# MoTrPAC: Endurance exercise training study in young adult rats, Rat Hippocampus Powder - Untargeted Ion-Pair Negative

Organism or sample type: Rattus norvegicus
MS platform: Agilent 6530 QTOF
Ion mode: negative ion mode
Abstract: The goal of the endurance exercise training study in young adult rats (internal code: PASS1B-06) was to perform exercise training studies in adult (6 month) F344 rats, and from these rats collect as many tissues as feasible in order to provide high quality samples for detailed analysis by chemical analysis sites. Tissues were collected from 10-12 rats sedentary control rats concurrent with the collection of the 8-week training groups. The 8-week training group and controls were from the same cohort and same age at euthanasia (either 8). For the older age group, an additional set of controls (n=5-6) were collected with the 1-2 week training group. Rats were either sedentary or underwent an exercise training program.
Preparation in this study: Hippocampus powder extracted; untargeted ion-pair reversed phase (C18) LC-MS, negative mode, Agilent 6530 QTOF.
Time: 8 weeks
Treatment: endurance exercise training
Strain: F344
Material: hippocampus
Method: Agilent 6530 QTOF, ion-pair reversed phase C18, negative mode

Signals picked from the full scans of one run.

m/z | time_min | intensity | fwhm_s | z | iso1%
250.973 | 2.03 | 1.6e3 | 10 | - | -
572.982 | 2.03 | 1.6e3 | 5 | - | -
539.021 | 2.03 | 1.5e3 | 8 | - | -
490.991 | 2.03 | 1.5e3 | 7 | - | -
479.004 | 2.03 | 1.5e3 | 13 | - | -
555.003 | 2.03 | 1.2e3 | 6 | - | -
492.958 | 2.03 | 1.2e3 | 9 | - | -
621.004 | 2.03 | 1.1e3 | 14 | - | -
724.987 | 2.03 | 1.1e3 | 6 | - | -
332.975 | 2.03 | 9.6e2 | 7 | - | -
496.981 | 2.04 | 1.8e3 | 7 | - | -
369.037 | 2.04 | 1.2e3 | 4 | - | -
574.960 | 2.04 | 1.1e3 | 8 | - | -
490.963 | 2.06 | 2.2e3 | 7 | - | -
473.022 | 2.06 | 1.9e3 | 7 | - | -
561.009 | 2.06 | 1.6e3 | 9 | - | -
321.019 | 2.06 | 1.5e3 | 10 | - | -
414.978 | 2.06 | 1.4e3 | 11 | - | -
720.976 | 2.06 | 1.4e3 | 18 | - | -
416.976 | 2.06 | 9.8e2 | 11 | - | -
674.951 | 2.06 | 9.5e2 | 8 | - | -
498.988 | 2.08 | 9.8e2 | 15 | - | -
459.115 | 2.16 | 1.5e3 | 7 | - | -
513.115 | 2.16 | 1.2e3 | 8 | - | -
607.073 | 2.16 | 1.0e3 | 11 | - | -
180.067 | 2.18 | 3.4e3 | 10 | - | -
530.186 | 2.18 | 2.3e3 | 9 | - | -
325.042 | 2.18 | 1.8e3 | 11 | - | -
409.128 | 2.18 | 1.7e3 | 9 | - | -
236.004 | 2.18 | 1.7e3 | 9 | - | -
580.169 | 2.18 | 1.4e3 | 5 | - | -
536.207 | 2.18 | 1.1e3 | 6 | - | -
688.186 | 2.18 | 1.1e3 | 17 | - | -
288.107 | 2.18 | 9.6e2 | 6 | - | -
491.133 | 2.19 | 2.1e3 | 10 | - | -
562.207 | 2.19 | 2.0e3 | 8 | - | -
250.953 | 2.19 | 1.9e3 | 9 | - | -
480.202 | 2.19 | 1.9e3 | 6 | - | -
486.221 | 2.19 | 1.6e3 | 5 | - | -
383.126 | 2.19 | 1.6e3 | 6 | - | -
470.055 | 2.19 | 1.4e3 | 30 | - | -
568.224 | 2.19 | 1.4e3 | 11 | - | -
620.119 | 2.19 | 9.7e2 | 9 | - | -
546.041 | 2.21 | 1.8e3 | 30 | - | -
333.143 | 2.21 | 1.4e3 | 9 | - | -
354.084 | 2.21 | 1.0e3 | 8 | - | -
467.046 | 2.21 | 9.3e2 | 8 | - | -
441.155 | 2.23 | 2.2e3 | 5 | - | -
212.091 | 2.23 | 2.0e3 | 24 | - | -
573.135 | 2.23 | 1.0e3 | 11 | - | -
633.139 | 2.23 | 9.4e2 | 9 | - | -
446.066 | 2.24 | 1.2e3 | 21 | - | -
130.945 | 2.26 | 2.6e3 | 35 | - | -
370.080 | 2.26 | 2.1e3 | 22 | - | -
540.108 | 2.26 | 1.0e3 | 11 | - | -
452.083 | 2.28 | 2.2e3 | 30 | - | -
552.058 | 2.28 | 1.7e3 | 32 | - | -
610.074 | 2.28 | 1.1e3 | 6 | - | -
124.008 | 2.28 | 1.0e3 | 9 | - | -
114.934 | 2.28 | 9.6e2 | 7 | - | -
550.058 | 2.29 | 9.3e2 | 8 | - | -
687.162 | 2.31 | 1.1e3 | 10 | - | -
458.102 | 2.31 | 1.0e3 | 8 | - | -
468.056 | 2.31 | 9.7e2 | 9 | - | -
464.038 | 2.33 | 1.1e3 | 21 | - | -
702.108 | 2.33 | 9.8e2 | 5 | - | -
289.184 | 2.34 | 3.0e3 | 8 | - | -
424.137 | 2.34 | 3.0e3 | 10 | - | -
600.249 | 2.34 | 2.1e3 | 11 | - | -
417.073 | 2.34 | 1.9e3 | 10 | - | -
623.133 | 2.34 | 1.8e3 | 20 | - | -
605.158 | 2.34 | 1.7e3 | 20 | - | -
617.111 | 2.34 | 1.6e3 | 21 | - | -
707.203 | 2.34 | 1.6e3 | 11 | - | -
682.256 | 2.34 | 1.4e3 | 10 | - | -
423.081 | 2.34 | 9.7e2 | 11 | - | -
512.226 | 2.36 | 3.7e3 | 8 | 1 | 29
441.152 | 2.36 | 3.4e3 | 13 | - | -
589.319 | 2.36 | 3.2e3 | 7 | - | -
594.230 | 2.36 | 3.1e3 | 10 | - | -
671.322 | 2.36 | 2.3e3 | 6 | - | -
530.199 | 2.36 | 2.3e3 | 7 | - | -
665.304 | 2.36 | 2.0e3 | 7 | - | -
645.171 | 2.36 | 1.9e3 | 10 | - | -
694.207 | 2.36 | 1.6e3 | 9 | - | -
725.174 | 2.36 | 1.6e3 | 12 | - | -
524.265 | 2.36 | 1.6e3 | 9 | - | -
583.151 | 2.36 | 1.6e3 | 15 | - | -
607.292 | 2.36 | 1.5e3 | 5 | - | -
815.267 | 2.36 | 1.4e3 | 8 | - | -
412.113 | 2.36 | 1.4e3 | 11 | - | -
855.370 | 2.36 | 1.3e3 | 5 | - | -
379.174 | 2.36 | 1.2e3 | 7 | - | -
536.221 | 2.36 | 1.2e3 | 5 | - | -
829.211 | 2.36 | 1.1e3 | 6 | - | -
676.142 | 2.36 | 1.1e3 | 8 | - | -
215.063 | 2.36 | 9.7e2 | 7 | - | -
539.128 | 2.36 | 9.4e2 | 10 | - | -
478.142 | 2.38 | 4.0e3 | 14 | 1 | 28
518.246 | 2.38 | 3.6e3 | 8 | - | -
130.088 | 2.38 | 3.3e3 | 9 | - | -
523.156 | 2.38 | 3.2e3 | 15 | - | -
558.164 | 2.38 | 3.0e3 | 7 | 1 | 57
563.168 | 2.38 | 3.0e3 | 7 | - | -
365.169 | 2.38 | 2.9e3 | 10 | - | -
555.234 | 2.38 | 2.6e3 | 8 | - | -
442.263 | 2.38 | 2.5e3 | 5 | - | -
720.267 | 2.38 | 2.3e3 | 7 | - | -
583.301 | 2.38 | 2.3e3 | 7 | - | -
716.245 | 2.38 | 1.9e3 | 6 | - | -
708.312 | 2.38 | 1.8e3 | 5 | - | -
540.046 | 2.38 | 1.8e3 | 12 | - | -
718.257 | 2.38 | 1.8e3 | 8 | - | -
618.222 | 2.38 | 1.8e3 | 7 | - | -
601.273 | 2.38 | 1.7e3 | 5 | - | -
665.157 | 2.38 | 1.6e3 | 10 | - | -
564.181 | 2.38 | 1.6e3 | 8 | - | -
676.234 | 2.38 | 1.6e3 | 12 | - | -
595.339 | 2.38 | 1.6e3 | 5 | - | -
784.295 | 2.38 | 1.5e3 | 9 | - | -
588.067 | 2.38 | 1.5e3 | 13 | - | -
867.319 | 2.38 | 1.5e3 | 7 | - | -
683.276 | 2.38 | 1.5e3 | 7 | - | -
849.351 | 2.38 | 1.4e3 | 5 | - | -
778.275 | 2.38 | 1.4e3 | 9 | - | -
514.076 | 2.38 | 1.4e3 | 16 | - | -
796.248 | 2.38 | 1.4e3 | 10 | - | -
742.394 | 2.38 | 1.4e3 | 5 | - | -
111.021 | 2.38 | 1.3e3 | 6 | - | -
611.177 | 2.38 | 1.3e3 | 21 | - | -
641.169 | 2.38 | 1.3e3 | 6 | - | -
646.176 | 2.38 | 1.3e3 | 9 | - | -
873.342 | 2.38 | 1.3e3 | 6 | - | -
517.140 | 2.38 | 1.2e3 | 15 | - | -
798.245 | 2.38 | 1.2e3 | 8 | - | -
523.056 | 2.38 | 1.2e3 | 12 | - | -
854.181 | 2.38 | 1.1e3 | 5 | - | -
571.190 | 2.38 | 1.1e3 | 8 | - | -
569.092 | 2.38 | 1.1e3 | 12 | - | -
878.251 | 2.38 | 1.0e3 | 7 | - | -
653.201 | 2.38 | 1.0e3 | 10 | - | -
484.163 | 2.38 | 1.0e3 | 7 | - | -
663.149 | 2.38 | 9.9e2 | 11 | - | -
770.185 | 2.38 | 9.9e2 | 9 | - | -
359.150 | 2.39 | 4.1e3 | 10 | - | -
696.274 | 2.39 | 3.9e3 | 7 | 1 | 44
714.245 | 2.39 | 3.6e3 | 7 | - | -
702.293 | 2.39 | 3.4e3 | 7 | 1 | 41
447.172 | 2.39 | 2.8e3 | 12 | - | -
487.091 | 2.39 | 2.7e3 | 8 | - | -
543.198 | 2.39 | 2.4e3 | 10 | - | -
448.195 | 2.39 | 2.2e3 | 5 | - | -
541.130 | 2.39 | 2.2e3 | 14 | - | -
612.199 | 2.39 | 2.1e3 | 9 | - | -
110.025 | 2.39 | 2.1e3 | 9 | - | -
529.176 | 2.39 | 2.0e3 | 20 | - | -
490.098 | 2.39 | 1.9e3 | 14 | - | -
565.183 | 2.39 | 1.9e3 | 7 | - | -
117.929 | 2.39 | 1.6e3 | 20 | - | -
683.115 | 2.39 | 1.5e3 | 12 | - | -
747.307 | 2.39 | 1.3e3 | 8 | - | -
588.109 | 2.39 | 1.3e3 | 11 | - | -
681.142 | 2.39 | 1.3e3 | 26 | - | -
588.212 | 2.39 | 1.2e3 | 6 | - | -
790.228 | 2.39 | 1.2e3 | 6 | - | -
831.229 | 2.39 | 1.2e3 | 10 | - | -
576.156 | 2.39 | 1.2e3 | 7 | - | -
376.099 | 2.39 | 1.1e3 | 21 | - | -
909.219 | 2.39 | 1.1e3 | 4 | - | -
949.326 | 2.39 | 1.1e3 | 5 | - | -
643.173 | 2.41 | 4.1e3 | 10 | - | -
567.190 | 2.41 | 2.6e3 | 8 | - | -
536.058 | 2.41 | 1.9e3 | 14 | - | -
827.218 | 2.41 | 1.9e3 | 9 | - | -
656.172 | 2.41 | 1.4e3 | 6 | - | -
705.123 | 2.41 | 1.3e3 | 11 | - | -
800.252 | 2.41 | 1.2e3 | 7 | - | -
801.162 | 2.41 | 1.1e3 | 9 | - | -
325.985 | 2.41 | 1.0e3 | 10 | - | -
802.269 | 2.41 | 1.0e3 | 4 | - | -
472.125 | 2.43 | 3.3e3 | 14 | 1 | 33
631.220 | 2.43 | 3.3e3 | 12 | - | -
662.189 | 2.43 | 3.1e3 | 9 | - | -
402.159 | 2.43 | 3.1e3 | 11 | - | -
543.052 | 2.43 | 3.0e3 | 10 | 1 | 34
647.183 | 2.43 | 2.5e3 | 11 | 1 | 46
738.179 | 2.43 | 2.0e3 | 10 | - | -
649.193 | 2.43 | 1.8e3 | 12 | - | -
574.097 | 2.43 | 1.6e3 | 11 | - | -
610.062 | 2.43 | 1.6e3 | 19 | - | -
701.090 | 2.43 | 1.5e3 | 6 | 1 | 57
809.247 | 2.43 | 1.5e3 | 9 | - | -
569.187 | 2.43 | 1.2e3 | 7 | - | -
696.128 | 2.43 | 1.1e3 | 10 | - | -
378.119 | 2.43 | 1.1e3 | 6 | - | -
634.059 | 2.43 | 1.1e3 | 20 | - | -
458.105 | 2.43 | 1.1e3 | 11 | - | -
606.180 | 2.43 | 1.0e3 | 6 | - | -
629.153 | 2.43 | 1.0e3 | 22 | - | -
640.171 | 2.43 | 9.7e2 | 7 | - | -
492.093 | 2.43 | 9.4e2 | 10 | - | -
512.080 | 2.44 | 2.7e3 | 16 | - | -
494.109 | 2.44 | 1.8e3 | 16 | - | -
674.144 | 2.44 | 1.6e3 | 9 | - | -
658.112 | 2.44 | 1.4e3 | 16 | - | -
342.987 | 2.44 | 1.3e3 | 12 | - | -
729.185 | 2.44 | 1.3e3 | 15 | - | -
701.182 | 2.44 | 1.1e3 | 6 | - | -
713.219 | 2.44 | 1.0e3 | 12 | - | -
636.131 | 2.44 | 9.8e2 | 12 | - | -
509.114 | 2.46 | 3.1e3 | 13 | 1 | 49
534.072 | 2.46 | 2.6e3 | 8 | - | -
360.999 | 2.46 | 2.5e3 | 15 | - | -
576.110 | 2.46 | 2.2e3 | 13 | - | -
560.149 | 2.46 | 2.1e3 | 14 | - | -
572.101 | 2.46 | 2.1e3 | 14 | - | -
591.115 | 2.46 | 1.9e3 | 11 | - | -
612.044 | 2.46 | 1.7e3 | 11 | - | -
696.122 | 2.46 | 1.5e3 | 8 | - | -
699.114 | 2.46 | 1.3e3 | 24 | - | -
443.002 | 2.46 | 1.1e3 | 7 | - | -
347.047 | 2.46 | 1.1e3 | 12 | - | -
500.121 | 2.46 | 1.1e3 | 9 | - | -
607.086 | 2.46 | 9.7e2 | 5 | - | -
591.072 | 2.46 | 9.3e2 | 6 | - | -
554.128 | 2.48 | 3.5e3 | 14 | - | -
407.068 | 2.48 | 1.2e3 | 15 | - | -
652.096 | 2.48 | 1.0e3 | 13 | - | -
416.016 | 2.48 | 9.9e2 | 6 | - | -
441.007 | 2.49 | 2.4e3 | 10 | - | -
505.036 | 2.49 | 1.9e3 | 12 | - | -
325.065 | 2.49 | 1.8e3 | 18 | - | -
429.050 | 2.49 | 1.3e3 | 10 | - | -
565.032 | 2.49 | 1.3e3 | 11 | - | -
1051.950 | 2.49 | 1.2e3 | 62 | - | -
792.050 | 2.49 | 1.1e3 | 10 | - | -
401.052 | 2.51 | 2.6e3 | 19 | - | -
516.991 | 2.51 | 1.3e3 | 19 | - | -
582.132 | 2.51 | 1.0e3 | 4 | - | -
423.034 | 2.53 | 2.7e3 | 10 | - | -
483.055 | 2.53 | 1.4e3 | 10 | - | -
523.009 | 2.53 | 1.4e3 | 15 | - | -
587.040 | 2.53 | 1.3e3 | 10 | - | -
288.077 | 2.53 | 1.1e3 | 24 | - | -
698.090 | 2.53 | 1.1e3 | 8 | - | -
1079.943 | 2.53 | 1.0e3 | 26 | - | -
640.958 | 2.53 | 9.7e2 | 19 | - | -
728.022 | 2.53 | 9.2e2 | 13 | - | -
134.047 | 2.54 | 2.3e3 | 10 | - | -
534.085 | 2.54 | 1.9e3 | 7 | - | -
628.042 | 2.54 | 1.6e3 | 28 | 1 | 53
234.977 | 2.54 | 1.3e3 | 17 | - | -
547.033 | 2.54 | 1.0e3 | 4 | - | -
574.948 | 2.56 | 1.4e3 | 21 | - | -
738.945 | 2.56 | 1.1e3 | 9 | - | -
540.973 | 2.56 | 1.0e3 | 10 | - | -
132.924 | 2.56 | 9.9e2 | 33 | - | -
714.958 | 2.58 | 1.2e3 | 20 | - | -
703.002 | 2.58 | 1.1e3 | 7 | - | -
115.921 | 2.58 | 1.1e3 | 11 | - | -
658.946 | 2.58 | 9.4e2 | 16 | - | -
710.048 | 2.58 | 9.4e2 | 5 | - | -
480.986 | 2.59 | 2.0e3 | 18 | - | -
474.969 | 2.59 | 1.7e3 | 16 | - | -
620.994 | 2.59 | 1.5e3 | 9 | - | -
720.975 | 2.59 | 1.3e3 | 17 | - | -
650.932 | 2.59 | 1.2e3 | 14 | - | -
556.971 | 2.61 | 2.0e3 | 22 | - | -
299.006 | 2.61 | 1.7e3 | 9 | - | -
592.943 | 2.61 | 9.6e2 | 7 | - | -
217.004 | 2.63 | 1.8e3 | 18 | - | -
638.972 | 2.63 | 1.7e3 | 18 | - | -
656.953 | 2.63 | 1.5e3 | 15 | - | -
141.017 | 2.63 | 1.4e3 | 15 | - | -
456.996 | 2.64 | 1.5e3 | 23 | - | -
381.010 | 2.64 | 1.4e3 | 24 | - | -
562.987 | 2.64 | 1.2e3 | 13 | - | -
734.926 | 2.64 | 1.0e3 | 11 | - | -
640.971 | 2.64 | 1.0e3 | 15 | - | -
598.957 | 2.66 | 1.5e3 | 15 | - | -
632.958 | 2.66 | 1.1e3 | 14 | - | -
796.955 | 2.66 | 1.0e3 | 11 | - | -
463.012 | 2.68 | 1.7e3 | 18 | - | -
580.986 | 2.68 | 1.2e3 | 15 | - | -
576.938 | 2.69 | 1.3e3 | 25 | - | -
482.983 | 2.69 | 1.1e3 | 18 | - | -
558.965 | 2.69 | 1.1e3 | 24 | - | -
299.008 | 2.69 | 1.0e3 | 3 | - | -
550.890 | 2.71 | 9.6e2 | 12 | - | -
532.926 | 2.73 | 1.1e3 | 17 | - | -
538.996 | 2.76 | 1.8e3 | 17 | - | -
498.982 | 2.78 | 1.3e3 | 21 | - | -
504.999 | 2.78 | 1.1e3 | 15 | - | -
374.992 | 2.99 | 1.4e3 | 5 | - | -
129.061 | 2.99 | 1.1e3 | 11 | - | -
159.940 | 3.01 | 1.1e3 | 9 | - | -
216.854 | 3.06 | 3.2e3 | 28 | - | -
529.927 | 3.06 | 9.8e2 | 11 | - | -
638.973 | 3.07 | 1.1e3 | 26 | - | -
217.854 | 3.14 | 1.0e3 | 10 | - | -
562.985 | 3.19 | 1.1e3 | 8 | - | -
574.950 | 3.21 | 9.6e2 | 31 | - | -
217.004 | 3.22 | 1.6e3 | 32 | - | -
538.999 | 3.22 | 9.7e2 | 23 | - | -
516.955 | 3.24 | 1.3e3 | 29 | - | -
1051.948 | 3.26 | 1.4e3 | 21 | - | -
498.983 | 3.26 | 1.3e3 | 33 | - | -
576.937 | 3.27 | 1.1e3 | 32 | - | -
680.959 | 3.27 | 1.0e3 | 25 | - | -
422.997 | 3.29 | 1.2e3 | 20 | - | -
732.922 | 3.29 | 9.3e2 | 10 | - | -
662.987 | 3.31 | 9.7e2 | 22 | - | -
158.939 | 3.36 | 3.6e3 | 31 | - | -
1038.933 | 3.39 | 2.1e3 | 113 | - | -
592.939 | 3.39 | 9.5e2 | 14 | - | -
529.925 | 3.49 | 1.2e3 | 9 | - | -
134.895 | 3.51 | 1.0e3 | 10 | - | -
102.976 | 3.56 | 1.1e3 | 29 | - | -
436.109 | 3.57 | 1.8e3 | 22 | - | -
1079.940 | 3.57 | 1.1e3 | 36 | 1 | 70
720.154 | 3.59 | 1.0e3 | 6 | - | -
726.172 | 3.59 | 9.7e2 | 6 | - | -
535.154 | 3.61 | 1.6e3 | 10 | 1 | 36
1034.992 | 3.62 | 3.6e3 | 4 | - | -
966.000 | 3.62 | 2.7e3 | 4 | - | -
805.984 | 3.62 | 1.4e3 | 6 | - | -
639.081 | 3.62 | 9.8e2 | 6 | - | -
803.234 | 3.64 | 9.2e2 | 5 | - | -
349.019 | 3.66 | 2.2e3 | 20 | 1 | 20
216.962 | 3.66 | 2.0e3 | 15 | - | -
617.100 | 3.66 | 1.2e3 | 20 | - | -
247.971 | 3.67 | 1.3e3 | 21 | - | -
185.971 | 3.67 | 1.1e3 | 21 | - | -
181.977 | 3.69 | 2.0e3 | 10 | - | -
227.961 | 3.71 | 3.4e3 | 18 | - | -
351.017 | 3.71 | 1.5e3 | 6 | - | -
346.012 | 3.71 | 9.7e2 | 12 | - | -
184.972 | 3.72 | 3.9e3 | 17 | - | -
293.099 | 3.72 | 1.2e3 | 7 | - | -
202.983 | 3.72 | 1.1e3 | 18 | - | -
133.924 | 3.76 | 1.6e3 | 14 | - | -
478.099 | 3.76 | 1.2e3 | 19 | - | -
130.929 | 3.76 | 9.9e2 | 12 | - | -
100.934 | 3.77 | 4.0e3 | 15 | - | -
315.081 | 3.77 | 1.9e3 | 31 | - | -
243.977 | 3.79 | 1.6e3 | 19 | - | -
98.025 | 3.79 | 1.5e3 | 18 | - | -
369.000 | 3.79 | 9.5e2 | 9 | - | -
267.074 | 3.81 | 2.4e3 | 21 | - | -
165.960 | 3.81 | 1.4e3 | 11 | - | -
247.975 | 3.81 | 9.9e2 | 8 | - | -
246.973 | 3.82 | 3.1e3 | 23 | - | -
228.962 | 3.82 | 9.7e2 | 21 | - | -
346.011 | 3.89 | 1.4e3 | 18 | - | -
516.046 | 3.89 | 1.2e3 | 9 | - | -
678.063 | 3.91 | 1.2e3 | 28 | 1 | 49
723.031 | 3.94 | 9.5e2 | 12 | 1 | 36
353.028 | 3.96 | 1.6e3 | 11 | - | -
515.045 | 3.97 | 1.7e3 | 11 | - | -
722.029 | 3.99 | 1.1e3 | 13 | - | -
1080.946 | 3.99 | 1.1e3 | 14 | - | -
537.027 | 4.01 | 1.2e3 | 15 | - | -
885.045 | 4.01 | 1.1e3 | 11 | - | -
337.062 | 4.01 | 1.0e3 | 11 | - | -
700.044 | 4.02 | 1.1e3 | 17 | - | -
909.034 | 4.02 | 1.0e3 | 11 | 1 | 80
718.016 | 4.04 | 9.6e2 | 9 | - | -
706.062 | 4.06 | 1.1e3 | 8 | - | -
1037.930 | 4.07 | 2.5e3 | 90 | - | -
1079.944 | 4.07 | 1.4e3 | 20 | - | -
907.029 | 4.07 | 9.7e2 | 18 | - | -
429.137 | 4.09 | 2.6e3 | 11 | - | -
216.854 | 4.12 | 1.4e3 | 8 | - | -
1038.934 | 4.12 | 1.0e3 | 17 | - | -
116.929 | 4.14 | 3.6e3 | 8 | - | -
158.939 | 4.14 | 1.9e3 | 10 | - | -
199.851 | 4.14 | 9.4e2 | 5 | - | -
698.214 | 4.21 | 2.0e3 | 7 | 1 | 42
415.122 | 4.21 | 1.9e3 | 7 | 1 | 19
232.957 | 4.22 | 1.5e3 | 14 | - | -
100.934 | 4.26 | 3.7e3 | 10 | - | -
317.979 | 4.26 | 1.5e3 | 16 | - | -
601.071 | 4.27 | 1.3e3 | 8 | - | -
88.042 | 4.27 | 1.3e3 | 6 | - | -
586.106 | 4.27 | 9.4e2 | 9 | 1 | 46
639.975 | 4.27 | 9.3e2 | 10 | - | -
125.966 | 4.29 | 3.9e3 | 9 | - | -
436.053 | 4.29 | 3.8e3 | 10 | 1 | 22
320.988 | 4.29 | 2.0e3 | 7 | - | -
133.924 | 4.29 | 1.8e3 | 10 | - | -
622.001 | 4.29 | 1.6e3 | 11 | - | -
144.977 | 4.29 | 1.3e3 | 8 | - | -
229.961 | 4.29 | 1.2e3 | 5 | - | -
472.998 | 4.31 | 1.3e3 | 8 | - | -
303.015 | 4.31 | 1.2e3 | 12 | - | -
317.982 | 4.31 | 1.1e3 | 15 | - | -
1053.032 | 4.31 | 1.0e3 | 15 | - | -
318.986 | 4.32 | 1.0e3 | 9 | - | -
113.927 | 4.32 | 1.0e3 | 8 | - | -
233.957 | 4.34 | 9.2e2 | 10 | - | -
